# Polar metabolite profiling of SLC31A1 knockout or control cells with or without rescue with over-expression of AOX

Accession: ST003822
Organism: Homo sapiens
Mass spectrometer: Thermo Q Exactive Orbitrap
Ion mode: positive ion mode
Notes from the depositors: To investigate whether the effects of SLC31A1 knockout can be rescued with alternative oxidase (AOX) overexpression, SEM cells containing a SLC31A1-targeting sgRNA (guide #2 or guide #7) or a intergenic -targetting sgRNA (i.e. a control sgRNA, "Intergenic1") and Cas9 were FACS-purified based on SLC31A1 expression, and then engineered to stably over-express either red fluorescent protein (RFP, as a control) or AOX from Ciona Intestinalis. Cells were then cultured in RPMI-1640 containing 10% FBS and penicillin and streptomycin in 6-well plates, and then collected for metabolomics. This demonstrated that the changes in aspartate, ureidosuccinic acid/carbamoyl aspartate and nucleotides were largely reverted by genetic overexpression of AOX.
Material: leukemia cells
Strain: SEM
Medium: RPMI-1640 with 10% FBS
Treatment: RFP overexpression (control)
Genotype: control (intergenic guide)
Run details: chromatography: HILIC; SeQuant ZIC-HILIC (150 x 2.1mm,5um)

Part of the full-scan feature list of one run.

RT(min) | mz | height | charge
7.98 | 195.061 | 3.1e5 | -
7.98 | 173.021 | 2.8e5 | -
7.98 | 258.061 | 2.0e5 | -
7.98 | 305.097 | 1.3e5 | -
7.98 | 554.132 | 9.9e4 | -
7.98 | 143.045 | 9.7e4 | -
7.98 | 325.007 | 9.0e4 | -
7.98 | 264.107 | 9.0e4 | -
7.98 | 129.066 | 8.3e4 | -
7.98 | 316.101 | 8.3e4 | -
7.98 | 140.071 | 8.2e4 | -
7.98 | 379.133 | 8.1e4 | -
7.98 | 322.112 | 6.2e4 | -
7.98 | 369.077 | 5.5e4 | -
8.00 | 446.052 | 3.5e5 | -
8.00 | 566.133 | 3.4e5 | 1
8.00 | 444.055 | 3.1e5 | -
8.00 | 810.128 | 2.9e5 | 1
8.00 | 430.090 | 2.9e5 | -
8.00 | 366.114 | 2.7e5 | -
8.00 | 239.066 | 2.7e5 | -
8.00 | 180.087 | 2.6e5 | -
8.00 | 160.060 | 2.4e5 | -
8.00 | 707.070 | 2.4e5 | -
8.00 | 499.056 | 2.4e5 | -
8.00 | 285.046 | 1.7e5 | -
8.00 | 98.984 | 1.6e5 | -
8.00 | 393.049 | 1.6e5 | -
8.00 | 721.050 | 1.5e5 | -
8.00 | 494.150 | 1.4e5 | -
8.00 | 602.155 | 1.3e5 | -
8.00 | 391.052 | 1.2e5 | -
8.00 | 413.063 | 1.2e5 | -
8.00 | 287.044 | 1.2e5 | -
8.00 | 245.113 | 1.1e5 | -
8.00 | 285.013 | 1.0e5 | -
8.00 | 582.127 | 9.5e4 | -
8.00 | 79.229 | 9.3e4 | -
8.00 | 140.011 | 9.1e4 | -
8.00 | 230.186 | 8.3e4 | -
8.00 | 291.081 | 8.2e4 | -
8.00 | 79.007 | 7.6e4 | -
8.00 | 79.451 | 7.5e4 | -
8.00 | 544.151 | 6.7e4 | -
8.00 | 304.102 | 6.6e4 | -
8.00 | 205.082 | 6.5e4 | -
8.00 | 181.061 | 6.5e4 | -
8.00 | 477.080 | 5.9e4 | -
8.00 | 498.108 | 5.6e4 | -
8.03 | 336.052 | 3.4e5 | -
8.03 | 342.043 | 2.2e5 | -
8.03 | 448.049 | 2.1e5 | -
8.03 | 177.043 | 2.0e5 | -
8.03 | 501.053 | 2.0e5 | -
8.03 | 179.041 | 2.0e5 | -
8.03 | 160.024 | 1.8e5 | -
8.03 | 497.059 | 1.7e5 | -
8.03 | 193.047 | 1.7e5 | -
8.03 | 214.091 | 1.3e5 | -
8.03 | 442.058 | 1.1e5 | -
8.03 | 283.049 | 9.6e4 | -
8.03 | 491.101 | 8.2e4 | -
8.05 | 192.043 | 3.7e5 | -
8.05 | 190.071 | 3.0e5 | -
8.05 | 185.045 | 1.7e5 | -
8.05 | 287.076 | 1.2e5 | -
8.05 | 168.011 | 1.1e5 | -
8.05 | 572.143 | 9.4e4 | -
8.05 | 399.087 | 8.2e4 | -
8.05 | 261.072 | 7.4e4 | -
8.05 | 413.047 | 7.2e4 | -
8.05 | 200.017 | 7.0e4 | -
8.05 | 360.091 | 6.0e4 | -
8.05 | 152.071 | 5.1e4 | -
8.07 | 291.051 | 3.2e5 | -
8.07 | 210.061 | 3.1e5 | -
8.07 | 315.080 | 2.9e5 | -
8.07 | 232.043 | 2.7e5 | -
8.07 | 258.080 | 2.5e5 | -
8.07 | 308.078 | 2.1e5 | -
8.07 | 246.061 | 2.0e5 | -
8.07 | 295.084 | 1.8e5 | -
8.07 | 147.029 | 1.8e5 | -
8.07 | 482.093 | 1.6e5 | -
8.07 | 146.045 | 1.3e5 | -
8.07 | 242.066 | 1.3e5 | -
8.07 | 124.039 | 1.3e5 | -
8.07 | 410.072 | 1.1e5 | -
8.07 | 338.071 | 8.3e4 | -
8.07 | 290.055 | 8.2e4 | -
8.07 | 331.064 | 8.1e4 | -
8.07 | 290.086 | 7.8e4 | -
8.07 | 297.068 | 5.4e4 | -
8.10 | 260.076 | 3.0e5 | -
8.10 | 142.050 | 2.6e5 | -
8.10 | 307.065 | 2.2e5 | -
8.10 | 304.065 | 2.2e5 | -
8.10 | 174.076 | 2.0e5 | -
8.10 | 303.068 | 1.7e5 | -
8.10 | 333.080 | 1.7e5 | -
8.10 | 313.033 | 1.6e5 | -
8.10 | 336.072 | 1.6e5 | -
8.10 | 167.034 | 1.6e5 | -
8.10 | 206.066 | 1.4e5 | -
8.10 | 227.103 | 1.4e5 | -
8.10 | 200.055 | 1.3e5 | -
8.10 | 176.055 | 1.3e5 | -
8.10 | 259.092 | 1.2e5 | -
8.10 | 199.071 | 1.2e5 | -
8.10 | 191.981 | 1.2e5 | -
8.10 | 273.072 | 1.0e5 | -
8.10 | 168.077 | 9.7e4 | -
8.10 | 194.085 | 9.4e4 | -
8.10 | 271.043 | 8.4e4 | -
8.10 | 351.009 | 8.3e4 | -
8.10 | 267.119 | 8.0e4 | -
8.10 | 192.065 | 7.9e4 | -
8.10 | 194.102 | 7.7e4 | -
8.10 | 129.018 | 7.0e4 | -
8.10 | 140.034 | 6.0e4 | -
8.10 | 182.045 | 4.8e4 | -
8.12 | 218.066 | 2.3e5 | -
8.12 | 213.098 | 2.1e5 | -
8.12 | 273.058 | 1.6e5 | -
8.12 | 214.032 | 1.5e5 | -
8.12 | 284.097 | 7.4e4 | -
8.12 | 251.051 | 6.2e4 | -
8.15 | 216.087 | 2.9e5 | -
8.15 | 403.084 | 1.8e5 | -
8.15 | 279.090 | 7.7e4 | -
8.15 | 317.047 | 7.5e4 | -
8.15 | 358.054 | 7.2e4 | -
8.15 | 227.066 | 6.3e4 | -
8.15 | 257.066 | 6.1e4 | -
8.15 | 313.143 | 5.7e4 | -
8.15 | 442.118 | 5.6e4 | -
8.15 | 175.071 | 5.6e4 | -
8.15 | 157.134 | 4.6e4 | -
8.15 | 352.086 | 4.5e4 | -
8.17 | 209.077 | 1.8e5 | -
8.17 | 146.081 | 1.4e5 | -
8.17 | 666.129 | 1.2e5 | -
8.17 | 516.119 | 9.1e4 | -
8.17 | 327.070 | 5.6e4 | -
8.17 | 305.086 | 5.1e4 | -
8.20 | 141.999 | 3.5e5 | -
8.20 | 238.092 | 3.2e5 | -
8.20 | 263.087 | 2.3e5 | -
8.20 | 106.086 | 1.7e5 | -
8.20 | 203.056 | 1.4e5 | -
8.20 | 366.138 | 1.4e5 | -
8.20 | 376.094 | 1.3e5 | -
8.20 | 148.097 | 1.1e5 | -
8.20 | 170.045 | 9.0e4 | -
8.20 | 429.062 | 7.8e4 | -
8.20 | 157.050 | 6.7e4 | -
8.20 | 356.118 | 4.9e4 | -
8.22 | 361.074 | 9.5e4 | -
8.22 | 329.047 | 5.5e4 | -
8.22 | 326.107 | 5.0e4 | -
8.25 | 347.057 | 2.8e5 | -
8.25 | 302.097 | 2.4e5 | -
8.25 | 294.118 | 6.4e4 | -
8.25 | 372.091 | 5.7e4 | -
8.25 | 363.031 | 5.6e4 | -
8.25 | 329.097 | 5.4e4 | -
8.25 | 300.070 | 4.8e4 | -
8.27 | 247.140 | 1.9e5 | -
8.27 | 396.112 | 1.4e5 | -
8.27 | 387.089 | 1.2e5 | -
8.27 | 314.084 | 1.1e5 | -
8.27 | 628.131 | 7.4e4 | -
8.27 | 340.075 | 4.7e4 | -
8.30 | 405.099 | 1.9e5 | -
8.30 | 123.989 | 8.0e4 | -
8.30 | 344.107 | 5.5e4 | -
8.32 | 231.047 | 2.2e5 | -
8.32 | 228.050 | 7.6e4 | -
8.32 | 186.059 | 7.2e4 | -
8.32 | 205.071 | 5.9e4 | -
8.32 | 358.124 | 5.6e4 | -
8.35 | 349.123 | 8.9e4 | -
8.35 | 187.108 | 6.3e4 | -
8.35 | 445.977 | 4.2e4 | -
8.37 | 292.102 | 2.0e5 | -
8.37 | 288.069 | 1.7e5 | -
8.37 | 197.056 | 1.5e5 | -
8.37 | 332.096 | 1.5e5 | -
8.37 | 584.144 | 1.4e5 | -
8.37 | 431.057 | 9.8e4 | -
8.37 | 191.103 | 9.2e4 | -
8.37 | 205.118 | 8.3e4 | -
8.37 | 225.048 | 7.0e4 | -
8.37 | 349.075 | 5.2e4 | -
8.37 | 275.124 | 4.7e4 | -
8.37 | 346.123 | 3.7e4 | -
8.40 | 595.112 | 9.3e4 | -
8.40 | 530.171 | 9.0e4 | -
8.40 | 346.112 | 8.6e4 | -
8.40 | 395.106 | 7.5e4 | -
8.40 | 263.124 | 5.8e4 | -
8.40 | 308.133 | 5.5e4 | -
8.40 | 281.106 | 5.2e4 | -
8.40 | 213.048 | 3.5e4 | -
8.42 | 310.113 | 2.8e5 | -
8.42 | 274.092 | 2.3e5 | -
8.42 | 132.059 | 2.2e5 | -
8.42 | 88.112 | 1.3e5 | -
8.42 | 328.103 | 1.3e5 | -
8.42 | 556.148 | 1.2e5 | -
8.42 | 412.144 | 8.2e4 | -
8.42 | 416.139 | 7.5e4 | -
8.42 | 159.186 | 6.2e4 | -
8.42 | 161.092 | 5.9e4 | -
8.45 | 107.065 | 3.8e5 | -
8.45 | 78.067 | 3.5e5 | -
8.45 | 132.060 | 3.0e5 | -
8.45 | 196.073 | 2.5e5 | -
8.45 | 512.160 | 1.8e5 | -
8.45 | 398.128 | 1.7e5 | -
8.45 | 124.073 | 1.1e5 | -
8.45 | 211.019 | 1.0e5 | -
8.45 | 460.146 | 1.0e5 | -
8.45 | 449.068 | 4.8e4 | -
8.45 | 121.063 | 4.2e4 | -
8.45 | 175.090 | 3.9e4 | -
8.47 | 363.069 | 2.5e5 | -
8.47 | 132.025 | 1.8e5 | -
8.47 | 385.051 | 8.9e4 | -
8.47 | 288.055 | 8.4e4 | -
8.47 | 322.123 | 7.3e4 | -
8.47 | 532.132 | 7.1e4 | -
8.47 | 401.212 | 6.5e4 | -
8.47 | 132.053 | 5.8e4 | -
8.47 | 179.037 | 4.6e4 | -
8.50 | 358.114 | 2.6e5 | -
8.50 | 524.161 | 2.5e5 | -
8.50 | 394.132 | 1.4e5 | -
8.50 | 218.113 | 1.2e5 | -
8.50 | 356.071 | 1.1e5 | -
8.50 | 193.090 | 8.4e4 | -
8.50 | 472.146 | 7.3e4 | -
8.50 | 455.121 | 6.1e4 | -
8.50 | 379.043 | 5.4e4 | -
8.50 | 168.069 | 5.4e4 | -
8.52 | 176.092 | 3.3e5 | -
8.52 | 424.144 | 1.6e5 | -
8.52 | 568.148 | 1.3e5 | -
8.52 | 157.074 | 1.3e5 | -
8.52 | 196.064 | 1.1e5 | -
8.52 | 540.156 | 1.0e5 | -
8.52 | 371.040 | 9.0e4 | -
8.52 | 362.073 | 8.9e4 | -
8.52 | 306.098 | 8.7e4 | -
8.52 | 167.092 | 7.2e4 | -
8.52 | 456.134 | 6.2e4 | -
8.52 | 136.022 | 5.6e4 | -
8.52 | 482.149 | 5.1e4 | -
8.55 | 463.088 | 1.9e5 | -
8.55 | 365.070 | 1.2e5 | -
8.55 | 375.197 | 1.1e5 | -
8.55 | 542.172 | 1.0e5 | -
8.55 | 510.144 | 7.1e4 | -
8.55 | 98.983 | 5.8e4 | -
8.55 | 499.215 | 5.7e4 | -
8.57 | 124.999 | 3.9e5 | -
8.57 | 294.109 | 2.9e5 | -
8.57 | 164.067 | 1.9e5 | -
8.57 | 367.037 | 1.5e5 | -
8.57 | 290.134 | 1.1e5 | -
8.57 | 293.010 | 9.4e4 | -
8.57 | 250.988 | 7.1e4 | -
8.57 | 332.146 | 5.9e4 | -
8.57 | 138.091 | 5.6e4 | -
8.60 | 135.096 | 3.7e5 | -
8.60 | 175.072 | 2.1e5 | -
8.60 | 133.074 | 1.8e5 | -
8.62 | 251.124 | 3.8e5 | -
8.62 | 258.132 | 1.4e5 | -
8.62 | 123.040 | 1.4e5 | -
8.62 | 368.117 | 1.1e5 | -
8.62 | 71.072 | 1.1e5 | -
8.62 | 432.142 | 8.3e4 | -
8.62 | 284.106 | 8.1e4 | -
8.62 | 462.091 | 7.7e4 | -
8.62 | 526.140 | 7.6e4 | -
8.62 | 688.108 | 6.5e4 | -
8.65 | 132.072 | 1.9e5 | -
8.65 | 86.096 | 1.5e5 | -
8.67 | 168.066 | 6.1e4 | -
8.67 | 479.117 | 6.0e4 | -
8.70 | 259.107 | 3.7e5 | -
8.70 | 459.073 | 3.5e5 | -
8.70 | 189.196 | 3.5e5 | -
8.70 | 442.127 | 3.0e5 | -
8.70 | 164.091 | 2.3e5 | -
8.70 | 480.115 | 1.9e5 | -
8.70 | 98.984 | 1.9e5 | -
8.70 | 365.106 | 1.4e5 | -
8.70 | 372.057 | 1.3e5 | -
8.70 | 201.051 | 1.0e5 | -
8.70 | 297.057 | 1.0e5 | -
8.70 | 350.107 | 9.0e4 | -
8.70 | 140.126 | 8.6e4 | -
8.72 | 296.097 | 3.2e5 | -
8.72 | 261.059 | 2.8e5 | -
8.72 | 333.064 | 2.7e5 | -
8.72 | 337.094 | 2.3e5 | -
8.72 | 307.065 | 2.0e5 | -
8.72 | 284.097 | 2.0e5 | -
8.72 | 362.107 | 1.9e5 | -
8.72 | 230.027 | 1.9e5 | -
8.72 | 156.029 | 1.9e5 | -
8.72 | 380.117 | 1.9e5 | -
8.72 | 315.069 | 1.6e5 | -
8.72 | 230.079 | 1.6e5 | -
8.72 | 142.050 | 1.6e5 | -
8.72 | 552.102 | 1.5e5 | -
8.72 | 338.085 | 1.3e5 | -
8.72 | 377.070 | 1.2e5 | -
8.72 | 351.072 | 1.1e5 | -
8.72 | 197.045 | 1.0e5 | -
8.72 | 279.090 | 1.0e5 | -
8.72 | 401.069 | 1.0e5 | -
8.72 | 131.082 | 9.4e4 | -
8.72 | 209.044 | 8.5e4 | -
8.72 | 378.101 | 8.1e4 | -
8.72 | 232.101 | 8.0e4 | -
8.72 | 214.032 | 8.0e4 | -
8.72 | 299.072 | 7.9e4 | -
8.72 | 207.047 | 6.5e4 | -
8.72 | 434.096 | 5.9e4 | -
8.75 | 486.071 | 3.9e5 | 1
8.75 | 319.063 | 3.6e5 | -
8.75 | 148.004 | 3.5e5 | -
8.75 | 289.054 | 2.3e5 | -
8.75 | 773.070 | 1.9e5 | -
8.75 | 285.058 | 1.5e5 | -
8.75 | 438.094 | 1.4e5 | -
8.75 | 335.015 | 1.1e5 | -
8.75 | 485.074 | 1.1e5 | -
8.75 | 267.118 | 1.1e5 | -
8.75 | 127.039 | 1.0e5 | -
8.75 | 253.033 | 1.0e5 | -
8.75 | 281.105 | 8.3e4 | -
8.75 | 387.102 | 6.8e4 | -
8.77 | 501.066 | 2.4e5 | -
8.77 | 208.082 | 1.9e5 | -
8.77 | 523.048 | 1.8e5 | -
8.77 | 128.034 | 1.6e5 | -
8.77 | 304.065 | 1.4e5 | -
8.77 | 611.082 | 1.4e5 | -
8.77 | 170.045 | 1.2e5 | -
8.77 | 436.107 | 1.2e5 | -
8.77 | 155.034 | 1.1e5 | -
8.77 | 243.050 | 1.1e5 | -
8.77 | 108.011 | 1.1e5 | -
8.77 | 736.096 | 1.1e5 | -
8.77 | 127.020 | 9.7e4 | -
8.77 | 215.055 | 9.3e4 | -
8.77 | 305.049 | 8.5e4 | -
8.77 | 138.055 | 8.0e4 | -
8.77 | 141.139 | 7.7e4 | -
8.77 | 257.066 | 7.4e4 | -
8.77 | 344.096 | 7.4e4 | -
8.77 | 337.031 | 7.0e4 | -
8.77 | 269.106 | 7.0e4 | -
8.77 | 177.160 | 6.2e4 | -
8.80 | 199.021 | 3.8e5 | -
8.80 | 399.011 | 3.2e5 | -
8.80 | 249.060 | 2.7e5 | -
8.80 | 324.091 | 2.6e5 | -
8.80 | 306.081 | 2.4e5 | -
8.80 | 400.143 | 2.2e5 | -
8.80 | 394.077 | 2.0e5 | -
8.80 | 149.064 | 1.9e5 | -
8.80 | 333.106 | 1.9e5 | -
8.80 | 374.129 | 1.5e5 | -
8.80 | 282.081 | 1.4e5 | -
8.80 | 405.208 | 1.3e5 | -
8.80 | 316.058 | 1.3e5 | -
8.80 | 176.055 | 1.2e5 | -
8.80 | 320.097 | 1.1e5 | -
8.80 | 390.102 | 1.1e5 | -
8.80 | 562.103 | 1.1e5 | -
8.80 | 358.084 | 9.8e4 | -
8.80 | 173.044 | 9.3e4 | -
8.80 | 290.087 | 8.6e4 | -
8.82 | 95.013 | 2.9e5 | -
8.82 | 237.006 | 2.6e5 | -
8.82 | 405.099 | 2.1e5 | -
8.82 | 255.017 | 2.1e5 | -
8.82 | 143.048 | 2.0e5 | -
8.82 | 333.102 | 1.9e5 | -
8.82 | 276.998 | 1.8e5 | -
8.82 | 264.071 | 1.8e5 | -
8.82 | 486.144 | 1.5e5 | -
8.82 | 246.061 | 1.1e5 | -
8.82 | 158.045 | 8.9e4 | -
8.82 | 491.100 | 8.8e4 | -
